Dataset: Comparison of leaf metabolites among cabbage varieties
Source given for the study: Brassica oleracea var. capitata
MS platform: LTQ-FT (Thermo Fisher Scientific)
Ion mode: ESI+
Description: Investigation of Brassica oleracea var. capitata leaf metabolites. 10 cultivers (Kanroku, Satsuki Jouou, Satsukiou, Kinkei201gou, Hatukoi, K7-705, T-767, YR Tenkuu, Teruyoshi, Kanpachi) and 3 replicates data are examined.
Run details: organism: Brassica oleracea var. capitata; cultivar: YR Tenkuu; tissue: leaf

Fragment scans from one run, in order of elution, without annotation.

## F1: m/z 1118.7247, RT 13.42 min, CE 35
359.3607: 100

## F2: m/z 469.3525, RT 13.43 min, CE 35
249.2146: 8, 278.9736: 9, 290.1977: 9, 307.8651: 97, 314.7750: 5, 355.2534: 5, 357.2006: 22, 361.1666: 16, 366.8435: 24, 369.1242: 53, 373.1733: 11, 380.0158: 7, 388.6978: 60, 394.3870: 19, 398.1436: 16, 407.1455: 100, 423.1693: 13, 424.3065: 17, 426.8243: 17, 433.1593: 14, 450.9497: 91, 452.0233: 33, 458.8742: 11, 460.1550: 24, 463.0925: 8

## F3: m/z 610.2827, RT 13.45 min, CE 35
195.1253: 15, 224.2767: 3, 236.2342: 8, 348.1693: 2, 365.2285: 11, 366.2320: 4, 368.2482: 12, 369.3534: 3, 397.2595: 100, 398.2803: 25, 434.1486: 3, 436.1592: 13, 437.1453: 3, 448.2540: 98, 449.2438: 29, 577.2957: 22, 578.3101: 10, 592.2296: 4

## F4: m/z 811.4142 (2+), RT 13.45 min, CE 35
308.2810: 3, 538.2561: 3, 658.0286: 2, 666.0978: 20, 666.9482: 4, 679.8478: 31, 680.5208: 45, 681.4982: 3, 722.6979: 18, 723.5595: 4, 727.7110: 7, 728.6147: 3, 736.3522: 60, 737.0372: 100, 737.9930: 2, 788.1530: 26, 788.9243: 5, 792.8287: 3, 793.6085: 12, 794.5883: 3, 801.7908: 4, 994.3890: 5, 995.4612: 4, 1065.5669: 10, 1066.5371: 6, 1163.9509: 2, 1164.6328: 17, 1165.5242: 19, 1166.5334: 5, 1221.6228: 9, 1222.5945: 7, 1223.7084: 2

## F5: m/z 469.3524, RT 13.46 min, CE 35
213.2376: 4, 235.2452: 10, 241.2138: 18, 264.0283: 3, 265.9700: 8, 308.1188: 17, 311.1112: 11, 314.7005: 12, 330.9929: 4, 338.0112: 24, 340.6870: 18, 353.0793: 10, 356.7711: 4, 367.1846: 4, 371.0825: 14, 383.3046: 18, 391.1233: 8, 393.0930: 9, 399.2901: 6, 403.2960: 8, 404.9199: 6, 412.3848: 11, 414.9427: 7, 423.4488: 13, 424.1684: 33, 427.6745: 2, 428.4439: 3, 440.0844: 6, 451.0023: 100, 452.4781: 9, 453.8575: 25

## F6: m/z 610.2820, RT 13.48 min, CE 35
195.1156: 15, 224.2567: 2, 236.2018: 6, 365.2316: 10, 366.2020: 5, 368.2526: 10, 369.1942: 2, 380.2629: 2, 397.2346: 100, 398.2768: 26, 434.2278: 3, 436.1897: 13, 437.1669: 3, 448.2547: 91, 449.3242: 26, 577.2977: 20, 578.3188: 9, 591.2875: 3, 592.2273: 3

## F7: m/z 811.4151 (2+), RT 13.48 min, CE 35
308.1986: 3, 439.2867: 2, 666.2276: 12, 666.9103: 3, 679.7896: 17, 680.5017: 54, 681.5569: 4, 722.8825: 15, 727.9982: 7, 729.0026: 2, 736.4813: 50, 737.0862: 100, 737.9628: 4, 788.2324: 19, 788.9850: 9, 793.3500: 6, 794.2392: 6, 801.7679: 4, 994.4290: 4, 995.4424: 3, 1065.3292: 6, 1066.5179: 6, 1164.5750: 12, 1165.5753: 19, 1166.6691: 7, 1221.6539: 4, 1222.5524: 10, 1223.5508: 3

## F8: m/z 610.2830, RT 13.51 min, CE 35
174.1717: 3, 195.1587: 15, 224.1595: 3, 236.1759: 8, 336.2812: 2, 365.2365: 11, 366.2141: 5, 368.2077: 11, 369.2451: 2, 397.2124: 94, 398.3505: 30, 434.2720: 3, 436.1562: 13, 437.2448: 3, 448.2049: 100, 449.2281: 28, 577.2709: 22, 578.3458: 11, 591.2507: 3, 592.3071: 3

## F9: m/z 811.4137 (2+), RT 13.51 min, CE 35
456.3271: 2, 665.8138: 7, 666.5771: 12, 679.8154: 21, 680.5217: 34, 722.6330: 10, 723.4835: 3, 727.7593: 4, 728.4118: 2, 736.6788: 100, 737.4398: 22, 788.1960: 20, 788.9175: 7, 793.2305: 6, 793.8904: 7, 801.7381: 5, 994.4490: 3, 995.5134: 3, 1065.4646: 5, 1066.5892: 5, 1164.5002: 13, 1165.5203: 12, 1166.6152: 4, 1221.5480: 6, 1222.6475: 5

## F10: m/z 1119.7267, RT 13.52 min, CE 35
863.9683: 100, 1060.6451: 27

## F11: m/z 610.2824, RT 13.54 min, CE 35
174.1207: 3, 195.1321: 17, 196.0649: 2, 224.2057: 3, 236.1252: 7, 348.1395: 2, 365.2404: 12, 366.2292: 5, 368.1620: 10, 369.2418: 3, 380.2875: 2, 397.2089: 95, 398.2241: 28, 434.2964: 3, 436.1692: 14, 437.2520: 4, 448.2170: 100, 449.2600: 29, 577.2708: 22, 578.3929: 11, 591.2285: 2, 592.2922: 3

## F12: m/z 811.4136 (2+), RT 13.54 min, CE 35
666.1723: 11, 667.0549: 3, 680.1536: 46, 680.9782: 10, 722.3436: 3, 722.9957: 10, 727.7674: 5, 728.5672: 3, 736.7234: 100, 737.5214: 18, 787.7496: 5, 788.5931: 17, 793.3638: 4, 794.1320: 9, 801.8187: 5, 994.5330: 3, 995.5178: 3, 1065.5333: 5, 1066.5367: 5, 1164.5044: 13, 1165.5691: 12, 1166.5828: 6, 1221.5706: 3, 1222.6298: 6, 1223.6064: 3

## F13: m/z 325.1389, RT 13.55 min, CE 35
146.0864: 100, 212.0873: 3, 268.2191: 84, 269.2856: 53, 279.0484: 2, 282.0551: 2, 306.7527: 11, 307.8238: 95

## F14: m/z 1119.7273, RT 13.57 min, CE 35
588.7474: 44, 609.1359: 36, 963.6245: 37, 1078.7629: 100

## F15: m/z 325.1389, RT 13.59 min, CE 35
146.1207: 100, 212.1953: 3, 268.2078: 65, 269.2614: 18, 307.0858: 19, 307.8945: 69

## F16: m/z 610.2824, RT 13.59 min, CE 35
192.1755: 2, 195.1376: 15, 224.2620: 3, 236.1813: 8, 336.2615: 2, 348.1028: 2, 365.2191: 14, 366.3348: 6, 368.1974: 11, 369.2213: 3, 397.2523: 100, 398.2611: 25, 434.2233: 4, 436.1862: 13, 437.2053: 3, 448.2007: 97, 449.2094: 27, 577.2927: 23, 578.2733: 9, 592.2819: 3

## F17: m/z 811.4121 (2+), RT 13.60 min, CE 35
308.1911: 3, 439.1766: 2, 665.8185: 5, 666.5261: 9, 679.7578: 17, 680.4525: 39, 681.4922: 2, 722.4879: 7, 723.1337: 9, 727.7895: 3, 736.6619: 100, 737.4355: 24, 788.1765: 16, 788.9639: 6, 793.2773: 6, 794.0942: 9, 802.1414: 4, 994.4870: 3, 995.5010: 4, 1065.6583: 6, 1066.5945: 4, 1164.5345: 12, 1165.5381: 16, 1166.5793: 5, 1221.5685: 3, 1222.6162: 5

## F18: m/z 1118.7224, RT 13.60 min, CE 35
1054.2444: 100

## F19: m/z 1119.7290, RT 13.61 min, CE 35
816.4655: 100, 984.7205: 34

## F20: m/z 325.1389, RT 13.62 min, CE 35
146.1223: 100, 268.1892: 42, 269.1721: 21, 306.7125: 9, 307.8397: 89

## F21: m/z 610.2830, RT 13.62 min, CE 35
195.0582: 15, 224.2125: 3, 236.1697: 8, 365.2244: 10, 366.2318: 4, 368.2079: 10, 397.2564: 100, 398.2697: 26, 434.1617: 3, 436.1027: 15, 437.2208: 3, 448.2721: 100, 449.2480: 23, 577.2626: 23, 578.3452: 9, 591.3264: 2, 592.2110: 4

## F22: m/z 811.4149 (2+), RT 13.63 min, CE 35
308.1669: 3, 456.2183: 2, 666.1789: 12, 679.8029: 23, 680.4919: 33, 681.4383: 2, 722.7408: 14, 723.5259: 3, 727.7166: 4, 736.6268: 100, 737.4717: 23, 787.8155: 7, 788.5869: 15, 793.5610: 8, 801.7529: 6, 994.4466: 4, 995.3648: 3, 1065.4791: 6, 1066.5237: 6, 1164.5408: 12, 1165.6248: 12, 1166.6819: 4, 1221.6633: 6, 1222.5701: 6

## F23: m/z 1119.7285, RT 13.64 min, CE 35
608.7411: 53, 854.6738: 100, 1089.1099: 33

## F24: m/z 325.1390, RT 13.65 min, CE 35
146.0989: 100, 268.1945: 46, 269.2063: 16, 306.8714: 13, 307.9309: 88

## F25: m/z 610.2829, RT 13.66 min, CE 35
195.1439: 14, 224.2177: 2, 236.1535: 7, 365.2586: 14, 366.2948: 4, 368.1721: 9, 369.1096: 3, 380.1174: 2, 397.2199: 96, 398.2366: 26, 434.2955: 3, 436.1145: 17, 437.1912: 3, 448.2285: 100, 449.1843: 25, 577.2533: 25, 578.3565: 9, 591.3607: 3, 592.2831: 3

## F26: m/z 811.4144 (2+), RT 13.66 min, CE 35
308.3170: 2, 439.1836: 2, 456.1598: 2, 533.8420: 2, 538.2656: 3, 666.3002: 11, 667.0331: 4, 679.7942: 14, 680.4730: 48, 723.1094: 12, 728.1577: 5, 736.8506: 100, 737.5739: 18, 788.4355: 22, 789.4382: 4, 793.3096: 6, 794.0879: 6, 802.2514: 3, 995.5176: 5, 1065.7910: 4, 1066.5708: 6, 1067.4919: 2, 1164.5568: 8, 1165.5886: 18, 1166.5948: 6, 1221.5792: 3, 1222.6277: 8, 1223.5450: 2

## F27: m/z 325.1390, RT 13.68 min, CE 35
146.0598: 100, 268.2212: 20, 269.2606: 8, 305.9449: 3, 307.0504: 14, 307.8770: 83

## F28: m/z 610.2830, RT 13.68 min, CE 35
174.1311: 3, 195.0851: 17, 224.1230: 2, 236.1904: 7, 336.2364: 2, 337.1902: 2, 365.2450: 11, 366.2474: 3, 368.2935: 11, 369.2928: 4, 380.2430: 2, 397.2535: 96, 398.3402: 31, 413.2678: 2, 434.2239: 2, 436.1290: 13, 437.3137: 4, 448.2338: 100, 449.2864: 26, 577.2728: 24, 578.2878: 9, 591.2766: 3, 592.2150: 3

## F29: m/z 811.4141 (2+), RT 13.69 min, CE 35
308.2384: 3, 456.2361: 2, 666.2944: 12, 666.9951: 3, 680.1577: 49, 680.9786: 13, 722.6685: 11, 723.5353: 4, 727.8147: 5, 728.7097: 3, 736.6796: 100, 737.4532: 27, 788.2787: 16, 789.0270: 6, 793.1533: 6, 794.0646: 4, 801.4714: 3, 802.2234: 4, 994.4656: 3, 995.5997: 3, 1065.5292: 4, 1066.5117: 5, 1164.6290: 11, 1165.5616: 17, 1166.5800: 5, 1221.6213: 4, 1222.5842: 6

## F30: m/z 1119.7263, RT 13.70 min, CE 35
877.1703: 44, 1031.8889: 100, 1065.9235: 90, 1092.5289: 33

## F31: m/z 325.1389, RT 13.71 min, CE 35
146.1046: 100, 268.2088: 11, 269.2955: 4, 306.0373: 3, 307.0564: 14, 307.9594: 80

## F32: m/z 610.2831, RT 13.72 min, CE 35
195.0993: 13, 224.1785: 2, 236.1758: 8, 365.2620: 11, 366.2823: 5, 368.2328: 10, 397.2874: 100, 398.2501: 25, 434.2653: 3, 436.2133: 13, 437.2329: 3, 448.1923: 100, 449.2122: 28, 577.2829: 23, 578.3188: 10, 591.2817: 2, 592.2972: 3

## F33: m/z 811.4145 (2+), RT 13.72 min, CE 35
308.2190: 2, 456.1922: 2, 538.2941: 2, 666.1063: 13, 666.9512: 2, 680.1127: 45, 680.9072: 8, 722.7173: 12, 723.6187: 3, 727.6737: 6, 728.3962: 2, 736.6320: 100, 737.4404: 20, 787.8276: 8, 788.5377: 15, 793.1884: 7, 794.0610: 5, 801.7606: 6, 994.4034: 4, 1065.5129: 6, 1066.5371: 3, 1164.5950: 14, 1165.5955: 10, 1166.5624: 4, 1221.5691: 7, 1222.6018: 5, 1223.6218: 3

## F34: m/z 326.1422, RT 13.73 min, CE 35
268.2204: 12, 269.1815: 63, 270.2998: 39, 282.0637: 38, 284.8127: 7, 298.2272: 3, 302.8154: 2, 306.6721: 2, 308.8969: 100

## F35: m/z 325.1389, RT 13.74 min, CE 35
146.0826: 100, 268.2377: 10, 269.2446: 5, 307.2368: 27, 307.9445: 72

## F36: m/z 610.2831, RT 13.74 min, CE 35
195.1384: 15, 236.2415: 8, 348.1877: 3, 365.2930: 12, 366.2734: 5, 368.2067: 11, 369.2812: 4, 380.2571: 2, 397.2571: 100, 398.3412: 33, 413.3413: 2, 434.2421: 3, 436.1064: 14, 437.1234: 4, 448.2103: 100, 449.2406: 31, 577.3021: 22, 578.2891: 11, 591.2820: 2, 592.1992: 4

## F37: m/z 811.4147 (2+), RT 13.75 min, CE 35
308.1718: 3, 456.2882: 2, 666.1343: 14, 667.0798: 3, 680.1234: 46, 681.0026: 9, 722.6483: 11, 723.4628: 3, 727.7675: 4, 736.6480: 100, 737.4813: 14, 780.4468: 2, 788.1925: 21, 789.0104: 4, 793.1890: 7, 793.9999: 5, 801.9189: 4, 994.4651: 3, 995.4644: 2, 1065.4736: 6, 1066.4233: 6, 1164.5381: 16, 1165.5286: 9, 1166.4922: 3, 1221.5579: 5, 1222.5554: 5

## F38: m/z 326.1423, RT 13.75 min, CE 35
128.1496: 3, 146.1189: 24, 147.1253: 26, 215.1582: 2, 233.0527: 5, 236.1494: 3, 264.9587: 2, 266.1387: 4, 268.1201: 15, 269.1666: 100, 270.1499: 40, 280.0548: 4, 282.0767: 45, 284.2051: 5, 303.8159: 3, 307.9050: 15, 308.9152: 37, 310.1787: 2, 310.8457: 2, 316.9241: 7

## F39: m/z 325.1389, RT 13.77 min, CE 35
146.0686: 100, 268.1813: 32, 269.2619: 11, 306.1825: 3, 306.9112: 7, 307.9000: 91

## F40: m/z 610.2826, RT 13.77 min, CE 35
174.1692: 3, 195.1631: 14, 236.2425: 7, 348.2010: 2, 365.2516: 13, 366.2887: 5, 368.1728: 11, 397.2254: 100, 398.2502: 29, 434.2728: 3, 436.0846: 15, 437.1456: 3, 448.1974: 98, 449.2698: 25, 577.2629: 21, 578.2879: 9, 591.3039: 2, 592.3337: 3
